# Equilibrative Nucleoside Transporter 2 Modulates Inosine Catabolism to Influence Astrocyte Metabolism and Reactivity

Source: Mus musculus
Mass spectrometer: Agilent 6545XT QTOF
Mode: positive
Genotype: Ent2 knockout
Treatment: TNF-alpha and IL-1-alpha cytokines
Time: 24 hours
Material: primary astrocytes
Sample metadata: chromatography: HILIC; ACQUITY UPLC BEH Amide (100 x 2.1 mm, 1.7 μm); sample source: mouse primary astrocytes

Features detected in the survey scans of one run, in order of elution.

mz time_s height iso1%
112.076 719 3.1e2 -
119.086 719 3.1e2 -
195.138 720 3.2e2 -
125.071 720 3.6e2 -
237.195 720 3.0e2 -
758.218 721 4.1e2 -
329.156 721 2.7e2 -
438.099 722 2.7e2 -
183.101 723 3.5e2 -
124.076 723 3.5e2 -
84.045 724 4.0e2 -
153.138 725 3.8e2 -
203.222 725 3.4e2 -
181.123 726 3.3e2 -
109.064 727 5.6e2 -
250.986 727 5.0e2 -
55.054 727 3.6e2 -
449.357 727 3.3e2 -
112.095 728 2.9e2 -
79.054 728 2.7e2 -
83.085 728 2.8e2 -
132.076 732 4.2e2 -
157.086 732 3.0e2 -
105.953 734 3.6e2 -
393.286 734 3.5e2 -
142.122 735 3.0e2 -
108.044 735 4.0e2 -
237.195 735 3.8e2 -
55.054 737 3.9e2 -
122.096 737 4.1e2 -
79.054 739 3.7e2 -
125.095 739 3.4e2 -
157.169 739 3.1e2 -
203.222 739 2.6e2 -
153.091 740 5.5e2 -
84.045 740 3.5e2 -
103.086 742 8.2e2 -
85.065 742 3.2e2 -
123.055 742 2.9e2 -
109.064 743 5.1e2 -
127.112 744 3.2e2 -
122.096 745 3.4e2 -
83.050 745 3.0e2 -
211.133 745 3.3e2 -
195.138 746 4.9e2 -
137.096 746 4.9e2 -
129.101 746 4.4e2 -
111.044 747 4.2e2 -
329.156 747 2.9e2 -
113.060 748 6.9e2 -
139.050 748 6.1e2 -
155.107 748 3.9e2 -
122.097 749 3.8e2 -
449.358 749 3.6e2 -
250.891 749 2.8e2 -
288.288 750 3.1e2 -
109.101 750 6.1e2 -
125.096 750 3.7e2 -
123.054 750 2.6e2 -
203.222 751 2.9e2 -
112.095 751 3.0e2 -
429.239 751 2.7e2 -
55.054 752 4.0e2 -
105.953 752 3.7e2 -
228.194 752 2.5e2 -
211.133 753 2.8e2 -
181.123 753 3.9e2 -
85.065 753 3.8e2 -
132.076 754 4.5e2 -
391.283 754 4.0e2 -
179.106 754 3.5e2 -
96.080 754 3.4e2 -
329.156 754 3.0e2 -
169.132 754 2.5e2 -
129.102 755 3.6e2 -
147.169 756 3.0e2 -
83.085 756 3.0e2 -
121.101 757 6.7e2 -
110.096 757 3.2e2 -
619.179 757 2.7e2 -
109.064 758 5.0e2 -
222.112 758 3.5e2 -
112.076 758 3.4e2 -
223.976 758 1.5e3 -
241.002 759 6.3e2 -
107.086 759 3.9e2 -
153.138 759 3.0e2 -
196.169 760 1.2e3 -
119.086 760 4.0e2 -
123.081 761 1.4e3 -
155.069 762 4.4e2 -
156.139 762 7.5e2 -
153.138 762 3.9e2 -
105.953 762 3.7e2 -
157.169 762 3.5e2 -
83.085 762 3.4e2 -
345.130 762 3.4e2 -
99.044 763 7.5e2 -
83.050 764 3.1e2 -
251.982 764 6.3e2 -
127.074 765 5.7e2 -
169.085 766 5.9e2 -
463.316 766 3.1e2 -
265.002 766 3.0e2 -
55.054 766 2.9e2 -
102.127 766 2.9e2 -
436.111 766 2.7e2 -
95.086 767 7.7e2 -
123.055 767 3.2e2 -
125.071 768 4.9e2 -
181.124 768 3.3e2 -
429.239 768 3.1e2 -
97.065 769 1.4e3 -
142.122 769 4.3e2 -
250.891 769 4.1e2 -
288.288 769 4.1e2 -
165.090 769 3.5e2 -
112.095 770 4.6e2 -
112.076 770 2.9e2 -
74.096 770 3.9e2 -
79.054 771 4.3e2 -
211.133 771 3.1e2 -
214.179 771 2.7e2 -
179.106 772 2.9e2 -
137.097 772 4.2e2 -
155.107 772 3.4e2 -
139.075 773 6.3e2 -
91.054 773 4.7e2 -
122.096 773 4.9e2 -
265.002 773 3.3e2 -
85.065 773 3.1e2 -
237.195 775 4.9e2 -
118.122 775 2.8e2 -
193.121 777 2.9e2 -
101.060 777 7.1e2 -
111.044 777 3.2e2 -
123.116 778 4.9e2 -
437.301 778 2.5e2 -
109.064 778 6.2e2 -
152.070 779 4.4e2 -
329.156 779 3.0e2 -
124.076 779 4.9e2 -
180.102 779 2.6e2 -
139.094 780 4.2e2 -
176.874 780 3.4e2 -
153.138 781 3.5e2 -
82.065 781 3.4e2 -
141.091 782 4.3e2 -
463.316 782 3.0e2 -
429.239 782 2.4e2 -
115.076 782 6.6e2 -
183.101 782 4.7e2 -
82.914 782 4.1e2 -
155.107 782 3.8e2 -
123.055 782 2.4e2 -
137.097 783 5.1e2 -
105.954 783 3.8e2 -
449.357 783 3.0e2 -
74.096 784 3.5e2 -
304.898 784 3.2e2 -
413.265 784 3.3e2 -
136.062 786 5.2e2 -
124.024 786 3.0e2 -
83.050 786 4.1e2 -
96.080 786 3.5e2 -
239.211 786 3.3e2 -
81.070 787 8.5e2 -
55.054 787 3.4e2 -
211.133 787 2.7e2 -
253.227 787 4.7e2 -
265.002 787 3.3e2 -
214.179 788 4.3e2 -
345.129 788 4.0e2 -
157.086 789 3.5e2 -
152.070 789 4.7e2 -
194.117 789 4.2e2 -
110.096 789 3.3e2 -
118.122 790 2.6e2 -
155.107 791 3.4e2 -
139.094 791 2.7e2 -
138.066 792 1.3e3 -
425.361 794 3.9e2 -
193.121 795 3.2e2 -
449.358 795 2.7e2 -
109.064 795 4.3e2 -
83.050 796 3.7e2 -
447.343 796 3.8e2 -
143.117 796 3.2e2 -
137.096 797 4.7e2 -
288.288 797 4.0e2 -
107.086 797 3.8e2 -
73.084 798 2.2e2 -
85.065 798 3.4e2 -
113.115 798 2.6e2 -
108.044 799 3.1e2 -
123.055 799 2.9e2 -
157.169 799 3.6e2 -
82.914 800 4.0e2 -
82.065 800 4.0e2 -
139.094 800 3.7e2 -
